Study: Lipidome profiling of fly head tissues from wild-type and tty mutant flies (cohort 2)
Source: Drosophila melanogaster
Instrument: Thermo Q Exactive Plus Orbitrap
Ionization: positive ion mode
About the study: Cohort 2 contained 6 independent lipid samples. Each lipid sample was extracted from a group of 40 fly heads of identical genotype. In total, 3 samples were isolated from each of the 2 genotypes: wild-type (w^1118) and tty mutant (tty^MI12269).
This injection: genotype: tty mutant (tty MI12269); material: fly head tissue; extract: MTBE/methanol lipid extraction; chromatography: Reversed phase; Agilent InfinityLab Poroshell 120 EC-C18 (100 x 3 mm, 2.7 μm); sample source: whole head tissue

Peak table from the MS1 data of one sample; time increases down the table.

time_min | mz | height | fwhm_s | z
9.24 | 687.507 | 1.1e5 | 17 | -
9.25 | 958.585 | 5.1e5 | 7 | -
9.25 | 998.581 | 4.8e5 | 5 | 1
9.25 | 467.376 | 4.7e5 | 11 | -
9.25 | 726.498 | 4.3e5 | 10 | -
9.25 | 1008.608 | 3.1e5 | 10 | -
9.25 | 477.959 | 2.7e5 | 12 | -
9.25 | 1007.604 | 2.6e5 | 8 | -
9.25 | 659.945 | 2.2e5 | 10 | -
9.25 | 505.753 | 2.1e5 | 5 | -
9.25 | 760.436 | 1.9e5 | 8 | -
9.25 | 736.410 | 1.9e5 | 9 | -
9.25 | 319.229 | 1.7e5 | 12 | -
9.25 | 580.416 | 1.7e5 | 9 | -
9.25 | 987.585 | 1.5e5 | 11 | 2
9.25 | 731.533 | 1.4e5 | 15 | -
9.25 | 546.295 | 1.1e5 | 13 | -
9.26 | 502.322 | 2.9e5 | 12 | -
9.26 | 472.332 | 1.7e5 | 9 | -
9.26 | 309.239 | 1.6e5 | 6 | -
9.26 | 791.522 | 1.6e5 | 5 | -
9.26 | 964.580 | 1.3e5 | 8 | -
9.26 | 418.243 | 1.3e5 | 12 | -
9.26 | 478.181 | 1.1e5 | 7 | -
9.26 | 544.263 | 1.1e5 | 15 | -
9.26 | 680.244 | 1.0e5 | 15 | -
9.27 | 531.324 | 4.9e5 | 13 | -
9.27 | 703.971 | 2.7e5 | 10 | -
9.27 | 1022.615 | 2.2e5 | 9 | -
9.27 | 783.018 | 1.8e5 | 6 | -
9.27 | 1022.525 | 1.8e5 | 9 | -
9.27 | 614.214 | 1.7e5 | 13 | -
9.27 | 770.928 | 1.3e5 | 7 | -
9.27 | 305.247 | 1.3e5 | 16 | -
9.27 | 453.334 | 1.1e5 | 6 | -
9.27 | 727.919 | 1.1e5 | 6 | -
9.28 | 560.282 | 6.0e5 | 16 | -
9.28 | 313.365 | 3.5e5 | 8 | -
9.28 | 372.346 | 3.3e5 | 15 | -
9.28 | 681.457 | 3.2e5 | 5 | -
9.28 | 1038.655 | 3.1e5 | 9 | -
9.28 | 460.273 | 2.5e5 | 4 | -
9.28 | 914.550 | 1.9e5 | 8 | -
9.28 | 429.280 | 1.1e5 | 4 | -
9.28 | 682.472 | 3.2e5 | 10 | 1
9.28 | 383.239 | 1.5e5 | 11 | -
9.28 | 486.354 | 1.1e5 | 5 | -
9.28 | 822.491 | 1.1e5 | 6 | -
9.28 | 597.386 | 1.1e5 | 16 | -
9.28 | 980.567 | 1.1e5 | 6 | -
9.29 | 538.230 | 1.8e5 | 11 | -
9.29 | 943.576 | 1.6e5 | 8 | -
9.29 | 338.232 | 1.4e5 | 4 | -
9.29 | 637.932 | 1.4e5 | 6 | -
9.29 | 483.307 | 1.1e5 | 7 | -
9.29 | 760.898 | 1.0e5 | 7 | -
9.30 | 419.255 | 4.7e5 | 30 | 1
9.30 | 598.242 | 4.4e5 | 15 | 1
9.30 | 686.503 | 3.3e5 | 15 | -
9.30 | 659.444 | 2.9e5 | 8 | -
9.30 | 376.341 | 2.3e5 | 13 | -
9.30 | 510.301 | 1.9e5 | 6 | -
9.30 | 681.958 | 1.8e5 | 13 | -
9.30 | 694.464 | 1.7e5 | 17 | -
9.30 | 672.452 | 1.7e5 | 14 | -
9.30 | 378.284 | 1.6e5 | 10 | -
9.30 | 538.313 | 1.4e5 | 6 | -
9.30 | 344.157 | 1.3e5 | 11 | -
9.30 | 530.822 | 1.3e5 | 4 | -
9.30 | 419.275 | 1.2e5 | 7 | -
9.30 | 936.532 | 1.0e5 | 12 | -
9.31 | 488.273 | 4.4e5 | 11 | -
9.31 | 358.367 | 4.1e5 | 10 | -
9.31 | 642.477 | 3.8e5 | 8 | -
9.31 | 339.250 | 2.8e5 | 19 | -
9.31 | 399.357 | 2.4e5 | 9 | -
9.31 | 638.446 | 1.9e5 | 11 | -
9.31 | 533.883 | 1.9e5 | 13 | -
9.31 | 615.486 | 1.9e5 | 4 | -
9.31 | 643.401 | 1.8e5 | 9 | -
9.31 | 659.512 | 1.6e5 | 7 | -
9.31 | 338.107 | 1.6e5 | 7 | -
9.31 | 345.239 | 1.4e5 | 8 | -
9.31 | 375.250 | 1.3e5 | 10 | -
9.31 | 465.207 | 1.3e5 | 21 | -
9.31 | 747.400 | 1.2e5 | 11 | -
9.31 | 561.389 | 1.1e5 | 5 | -
9.31 | 385.209 | 1.1e5 | 21 | -
9.31 | 439.208 | 1.0e5 | 4 | -
9.32 | 615.920 | 1.2e5 | 11 | -
9.33 | 604.258 | 4.6e5 | 13 | -
9.33 | 343.187 | 1.5e5 | 7 | -
9.33 | 351.001 | 1.3e5 | 17 | -
9.34 | 931.576 | 6.6e5 | 6 | -
9.34 | 614.482 | 4.6e5 | 13 | -
9.34 | 427.302 | 3.4e5 | 9 | -
9.34 | 438.269 | 3.6e5 | 22 | -
9.34 | 637.431 | 1.8e5 | 7 | -
9.34 | 406.354 | 1.7e5 | 9 | -
9.34 | 426.987 | 1.4e5 | 69 | -
